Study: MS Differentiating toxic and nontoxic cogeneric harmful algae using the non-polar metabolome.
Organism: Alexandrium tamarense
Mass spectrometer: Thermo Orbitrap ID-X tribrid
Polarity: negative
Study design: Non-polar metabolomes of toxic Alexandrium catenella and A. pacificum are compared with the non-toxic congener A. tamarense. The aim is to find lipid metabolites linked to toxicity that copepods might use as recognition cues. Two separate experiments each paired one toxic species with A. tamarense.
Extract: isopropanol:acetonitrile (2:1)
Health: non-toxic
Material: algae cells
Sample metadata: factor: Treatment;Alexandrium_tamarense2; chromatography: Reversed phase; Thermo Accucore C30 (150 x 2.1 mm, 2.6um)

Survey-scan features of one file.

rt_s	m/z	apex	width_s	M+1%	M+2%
212	849.585	4.0e5	4	45	-
212	1366.976	4.0e5	4	97	53
212	1386.981	3.0e5	2	68	-
212	705.471	6.7e5	5	50	-
212	620.489	3.2e5	9	38	-
212	877.580	2.2e5	4	72	-
212	1557.990	2.0e5	3	89	-
212	891.530	1.8e5	3	-	-
212	813.481	1.8e5	5	-	-
213	957.580	1.2e6	3	51	20
213	794.506	5.3e5	4	-	-
213	794.543	3.4e5	4	60	-
213	1625.101	2.7e5	3	97	46
214	734.483	2.2e5	3	-	-
214	1496.063	2.0e5	3	61	-
214	869.542	6.3e5	4	55	15
215	972.604	2.4e5	5	67	-
215	1504.150	2.3e5	3	106	59
215	894.587	1.9e5	5	87	-
215	1634.192	4.9e5	4	94	59
215	951.235	3.9e5	3	59	51
215	984.599	3.2e5	4	41	-
215	842.561	2.9e5	5	56	-
215	764.545	1.8e5	4	-	-
216	731.487	1.1e6	6	51	-
216	870.561	1.7e5	9	-	-
216	766.524	1.7e5	4	-	-
216	653.442	5.8e5	4	38	-
217	669.495	2.0e5	10	-	-
218	697.449	6.2e5	4	46	-
218	659.445	6.2e5	4	43	37
218	437.400	3.7e5	8	-	-
218	696.453	1.9e5	3	-	-
218	633.429	1.0e6	7	45	33
218	523.511	8.9e5	7	36	-
218	660.461	2.9e5	4	-	-
218	493.427	2.7e5	7	-	-
218	837.498	2.6e5	4	55	-
219	706.607	2.6e5	11	-	-
219	653.500	2.0e5	9	-	-
219	636.429	1.7e5	5	-	-
219	468.415	5.8e5	12	-	-
219	581.551	4.5e5	11	-	-
219	619.530	4.2e5	7	-	-
219	804.584	4.1e5	4	45	-
219	696.542	3.8e5	4	52	-
219	761.630	2.6e5	11	-	-
219	577.483	2.6e5	8	-	-
219	552.473	2.2e5	10	-	-
219	851.698	2.1e5	12	-	-
219	345.104	1.8e5	11	-	-
219	748.654	1.6e5	9	-	-
220	425.400	1.1e6	11	24	-
220	591.535	1.1e6	12	37	-
220	537.348	1.0e6	4	19	-
220	722.468	9.4e5	4	-	-
220	492.342	7.3e5	4	28	27
220	563.504	7.3e5	10	40	-
220	622.549	7.2e5	11	22	-
220	623.562	7.0e5	12	51	-
220	707.583	6.9e5	10	51	-
220	565.483	6.8e5	12	34	-
220	693.567	6.2e5	11	35	-
220	868.533	5.6e5	5	-	-
220	633.546	5.6e5	10	-	-
220	712.516	5.2e5	4	54	-
220	595.494	5.0e5	6	-	-
220	1017.577	5.0e5	4	64	-
220	649.541	4.9e5	11	-	-
220	440.419	4.7e5	10	-	-
220	864.546	4.5e5	5	-	-
220	763.646	4.3e5	10	-	-
220	663.557	4.2e5	12	-	-
220	609.510	4.1e5	10	42	-
220	735.651	4.1e5	10	-	-
220	667.588	3.9e5	6	-	-
220	791.677	3.8e5	10	-	-
220	736.618	3.7e5	11	-	-
220	580.502	3.6e5	9	-	-
220	789.662	3.5e5	9	-	-
220	777.625	3.5e5	12	-	-
220	807.636	3.4e5	9	45	-
220	763.609	3.4e5	11	55	-
220	666.576	3.4e5	12	-	-
220	605.515	3.3e5	7	-	-
220	849.683	3.2e5	9	48	-
220	662.500	3.0e5	3	-	-
220	747.614	2.9e5	12	-	-
220	662.581	2.9e5	8	-	-
220	593.478	2.8e5	9	-	-
220	869.558	2.7e5	8	-	-
220	680.628	2.7e5	9	-	-
220	910.535	2.6e5	3	-	-
220	789.529	2.6e5	5	-	-
220	705.371	2.5e5	3	-	-
220	705.640	2.5e5	11	-	-
220	809.651	2.5e5	13	-	-
220	691.552	2.4e5	7	-	-
220	1259.701	2.4e5	6	71	-
220	725.500	2.3e5	3	-	-
220	676.597	2.3e5	11	-	-
220	493.463	2.3e5	9	-	-
220	893.709	2.3e5	9	-	-
220	792.644	2.3e5	9	-	-
220	752.649	2.3e5	10	-	-
220	681.567	2.3e5	10	-	-
220	879.694	2.3e5	10	-	-
220	653.536	2.3e5	10	-	-
220	752.613	2.3e5	10	-	-
220	849.719	2.2e5	10	-	-
220	808.676	2.2e5	11	-	-
220	765.662	2.2e5	11	-	-
220	689.572	2.2e5	12	-	-
220	933.567	2.1e5	5	-	-
220	778.665	2.0e5	10	-	-
220	806.660	1.9e5	12	-	-
220	831.672	1.9e5	8	-	-
220	763.682	1.8e5	12	-	-
220	803.641	1.8e5	11	-	-
220	579.463	1.8e5	4	-	-
220	837.683	1.8e5	11	-	-
220	618.474	1.7e5	3	-	-
220	607.530	1.1e6	10	52	-
220	997.519	1.1e6	4	79	27
220	701.500	1.0e6	15	56	-
220	647.453	9.9e5	6	45	-
220	727.516	6.8e5	13	48	-
220	917.546	5.1e5	4	72	-
220	705.604	4.8e5	11	-	-
220	765.625	4.6e5	11	55	-
220	549.490	4.4e5	11	-	-
220	553.483	3.8e5	8	45	-
220	786.530	3.6e5	4	-	-
220	733.599	3.3e5	12	-	-
220	643.494	3.1e5	4	-	-
220	679.552	3.1e5	11	-	-
220	681.604	3.1e5	10	-	-
220	648.601	2.9e5	9	-	-
220	651.593	2.8e5	10	-	-
220	621.510	2.7e5	12	-	-
220	667.552	2.5e5	11	-	-
220	795.636	2.2e5	10	-	-
220	557.470	2.2e5	6	-	-
220	691.458	2.2e5	3	-	-
220	549.454	2.1e5	6	-	-
220	651.520	2.1e5	12	-	-
220	675.557	2.1e5	7	-	-
220	919.725	2.1e5	8	-	-
220	607.494	2.1e5	9	-	-
220	737.667	2.0e5	10	-	-
220	781.620	2.0e5	10	-	-
220	553.449	1.9e5	10	-	-
220	624.529	1.7e5	10	-	-
221	593.515	7.2e5	11	-	-
221	691.588	7.1e5	11	59	-
221	744.514	5.5e5	14	-	-
221	695.583	3.7e5	12	57	-
221	525.454	3.3e5	13	-	-
221	567.462	2.7e5	10	-	-
221	719.510	2.7e5	7	-	-
221	850.588	2.3e5	4	-	-
221	582.554	2.1e5	10	-	-
221	897.589	2.1e5	3	-	-
221	877.714	1.9e5	11	-	-
221	824.670	1.8e5	7	-	-
221	983.596	9.8e5	4	73	16
221	651.557	9.0e5	10	41	-
221	663.593	8.9e5	10	-	-
221	867.530	7.8e5	6	-	-
221	707.619	7.6e5	10	58	-
221	637.541	7.2e5	10	47	-
221	677.572	7.2e5	12	40	-
221	694.607	6.5e5	11	28	-
221	661.577	6.4e5	10	-	-
221	665.572	6.2e5	11	-	-
221	523.474	6.1e5	10	-	-
221	719.620	5.8e5	11	55	-
221	721.599	5.7e5	11	52	-
221	709.599	5.6e5	10	-	-
221	465.432	4.7e5	10	34	-
221	551.469	4.7e5	12	-	-
221	807.672	4.0e5	12	-	-
221	647.562	3.6e5	9	63	-
221	723.614	3.6e5	10	-	-
221	751.609	3.4e5	12	-	-
221	805.657	3.4e5	11	-	-
221	675.593	3.3e5	11	-	-
221	591.499	3.2e5	8	51	-
221	861.546	2.8e5	4	-	-
221	775.646	2.8e5	9	-	-
221	293.176	2.8e5	10	-	-
221	496.446	2.8e5	4	-	-
221	665.536	2.8e5	10	-	-
221	705.567	2.8e5	12	-	-
221	567.499	2.8e5	12	-	-
221	835.667	2.7e5	11	69	-
221	1337.918	2.6e5	3	97	-
221	833.688	2.5e5	10	-	-
221	720.448	2.3e5	3	-	-
221	655.507	2.2e5	10	-	-
221	717.640	2.2e5	7	-	-
221	633.582	2.2e5	10	-	-
221	664.560	2.1e5	11	-	-
221	719.656	2.1e5	10	-	-
221	764.649	2.1e5	12	-	-
221	455.422	2.0e5	2	-	-
221	691.625	2.0e5	12	-	-
221	891.730	2.0e5	10	-	-
221	792.681	1.9e5	12	-	-
221	865.678	1.9e5	12	-	-
221	597.537	1.8e5	9	-	-
221	822.691	1.8e5	12	-	-
222	679.588	1.0e6	10	48	-
222	579.499	9.4e5	9	-	-
222	958.611	9.1e5	6	59	30
222	693.429	9.0e5	3	44	31
222	817.435	8.7e5	5	51	26
222	1361.919	7.9e5	3	82	56
222	746.469	7.5e5	5	-	-
222	605.551	7.3e5	10	47	-
222	770.498	7.2e5	4	55	-
222	735.615	7.0e5	11	-	-
222	677.609	6.7e5	9	62	-
222	647.598	6.6e5	9	-	-
222	649.614	6.1e5	11	52	-
222	847.569	5.2e5	4	61	-
222	411.221	5.1e5	3	-	-
222	758.498	4.3e5	4	-	-
222	383.353	4.2e5	5	-	-
222	777.662	4.1e5	10	-	-
222	1093.302	4.0e5	3	-	-
222	823.569	3.9e5	7	47	-
222	635.525	3.9e5	11	60	-
222	779.641	3.7e5	11	65	-
222	791.641	3.4e5	13	-	-
222	623.525	3.3e5	10	-	-
222	779.677	3.0e5	12	-	-
222	707.656	2.4e5	10	-	-
222	721.562	2.3e5	9	-	-
222	311.296	2.3e5	3	-	-
222	834.691	2.2e5	6	-	-
222	875.698	2.1e5	4	-	-
222	550.494	2.1e5	6	-	-
222	731.620	2.1e5	10	-	-
222	735.578	2.0e5	10	-	-
222	709.562	1.9e5	12	-	-
222	809.688	1.9e5	11	-	-
222	729.471	1.9e5	6	-	-
222	723.542	1.6e5	8	-	-
223	521.459	1.2e6	9	41	-
223	845.542	6.4e5	4	53	-
223	879.596	5.0e5	6	65	-
223	737.630	3.9e5	10	68	-
223	734.639	2.9e5	11	-	-
223	761.667	2.9e5	11	52	-
223	823.667	2.9e5	10	-	-
223	719.583	2.7e5	10	-	-
223	159.975	2.5e5	7	-	-
223	736.654	2.3e5	12	-	-
223	717.604	2.1e5	11	-	-
223	749.515	2.0e5	3	-	-
223	819.709	1.8e5	12	-	-
223	877.678	1.7e5	10	-	-
223	905.746	1.7e5	10	-	-
223	686.500	1.0e6	4	37	-
223	746.506	4.0e5	4	38	-
223	751.646	3.6e5	10	-	-
223	689.609	1.9e5	9	-	-
224	451.416	9.3e5	9	30	-
224	509.459	9.0e5	6	35	-
224	686.477	6.6e5	5	50	-
224	539.469	4.8e5	9	39	-
224	653.572	3.5e5	13	-	-
224	621.521	3.4e5	7	-	-
224	634.549	3.1e5	8	-	-
224	581.478	2.6e5	10	-	-
224	865.714	2.2e5	7	-	-
224	695.631	2.0e5	4	-	-
224	968.684	1.9e5	6	79	-
224	709.635	1.7e5	10	-	-
224	842.579	9.1e5	6	57	-
224	967.508	8.3e5	4	63	-
224	695.526	4.5e5	3	-	-
224	1239.651	3.0e5	4	77	-
224	665.609	2.9e5	7	-	-
224	737.594	2.7e5	10	-	-
225	693.604	1.2e6	11	-	-
225	794.506	1.0e6	5	30	-
225	721.635	5.4e5	11	-	-
225	650.581	5.1e5	10	-	-
225	647.537	4.7e5	5	44	-
225	664.597	3.9e5	10	-	-
225	715.500	3.7e5	4	49	-
225	821.688	3.1e5	11	-	-
225	863.699	2.9e5	9	-	-
225	793.693	2.9e5	10	-	-
225	709.526	2.6e5	5	50	-
225	847.703	2.6e5	9	-	-
225	749.666	2.6e5	12	-	-
225	780.681	2.4e5	10	-	-
225	695.619	2.3e5	10	-	-
225	650.500	2.0e5	3	-	-
225	777.698	1.9e5	6	-	-
225	795.672	1.9e5	12	-	-
225	807.709	1.7e5	4	-	-
225	694.474	1.7e5	4	-	-
225	947.756	1.7e5	4	-	-
225	749.630	6.4e5	10	50	-
225	789.516	3.6e5	4	58	-
225	816.519	2.5e5	4	-	-
225	1009.612	1.8e5	2	-	-
226	635.453	8.9e5	3	30	-
226	688.516	5.8e5	4	53	-
226	299.099	3.8e5	6	-	-
226	819.672	2.9e5	11	-	-
226	805.693	2.3e5	10	-	-
226	467.448	2.1e5	9	-	-
226	524.478	2.0e5	12	-	-
226	861.683	1.7e5	12	-	-
226	649.577	1.1e6	10	-	-
226	453.432	8.3e5	3	35	-
226	733.635	5.5e5	12	-	-
226	637.577	5.0e5	11	48	-
226	693.471	4.6e5	4	-	-
226	679.624	4.6e5	11	-	-
226	593.551	4.2e5	9	-	-
226	859.667	3.1e5	6	51	-
226	479.448	2.5e5	9	-	-
226	722.639	2.5e5	12	-	-
226	747.651	2.4e5	12	-	-
226	835.704	2.3e5	10	69	-
226	693.640	2.1e5	9	-	-
226	724.618	2.0e5	11	-	-
226	748.498	1.9e5	2	-	-
226	822.655	1.9e5	12	-	-
226	906.631	1.8e5	3	-	-
226	857.652	1.8e5	4	-	-
226	863.735	1.8e5	4	-	-
227	649.468	1.2e6	5	35	9
227	655.458	1.0e6	2	38	-
227	495.443	7.0e5	11	-	-
227	698.469	6.8e5	3	-	-
227	535.474	5.4e5	11	37	-
227	765.516	3.9e5	3	33	-
227	776.545	2.6e5	5	-	-
227	537.526	1.9e5	2	-	-
228	912.582	6.5e5	9	62	-
228	1455.055	4.5e5	2	110	49
229	834.567	8.1e5	6	56	32
229	784.574	2.5e5	6	-	-
229	1897.246	1.7e5	4	127	75
230	802.561	2.0e5	9	-	-
231	1519.088	2.2e5	4	126	54
231	784.565	1.6e5	6	65	-
232	1607.172	7.7e5	7	106	65
232	1544.161	1.9e5	4	125	60
233	671.510	1.9e5	2	-	-
234	846.529	3.8e5	5	66	-
234	776.517	2.0e5	3	-	-
234	730.503	1.6e5	3	63	-
234	668.493	1.2e6	8	50	13
234	870.610	9.4e5	5	53	16
234	1365.950	8.6e5	3	98	44
234	727.516	2.8e5	4	68	-
234	997.519	2.8e5	3	87	-
234	899.605	2.4e5	3	-	-
234	779.677	2.3e5	11	-	-
234	706.607	2.2e5	10	-	-
234	717.474	1.7e5	3	-	-
235	649.468	1.2e6	3	40	8
235	748.484	1.0e6	4	-	-
235	451.416	5.8e5	4	31	-
235	972.627	4.7e5	5	52	-
235	695.619	4.5e5	9	-	-
235	649.614	3.4e5	5	44	-
235	738.532	2.9e5	3	55	-
235	723.614	2.1e5	9	-	-
235	585.328	1.9e5	4	-	-
235	821.651	1.7e5	19	73	-
235	586.484	1.1e6	4	36	-
235	621.546	8.1e5	10	51	-
235	605.551	7.8e5	10	46	-
235	671.510	6.6e5	5	45	-
235	439.416	5.5e5	5	32	-
235	677.572	5.4e5	10	47	-
235	453.432	4.8e5	5	23	-
235	707.583	3.9e5	4	-	-
235	523.511	3.5e5	4	33	-
235	709.599	3.3e5	19	-	-
235	633.546	3.2e5	10	41	-
235	791.641	3.2e5	10	-	-
235	507.443	2.6e5	4	-	-
235	539.469	2.5e5	6	-	-
235	825.531	2.5e5	3	-	-
235	780.644	2.2e5	10	45	-
235	819.451	2.1e5	3	-	-
235	695.445	2.0e5	7	-	-
235	700.477	1.8e5	3	-	-
235	857.651	1.8e5	7	-	-
235	737.667	1.7e5	10	-	-
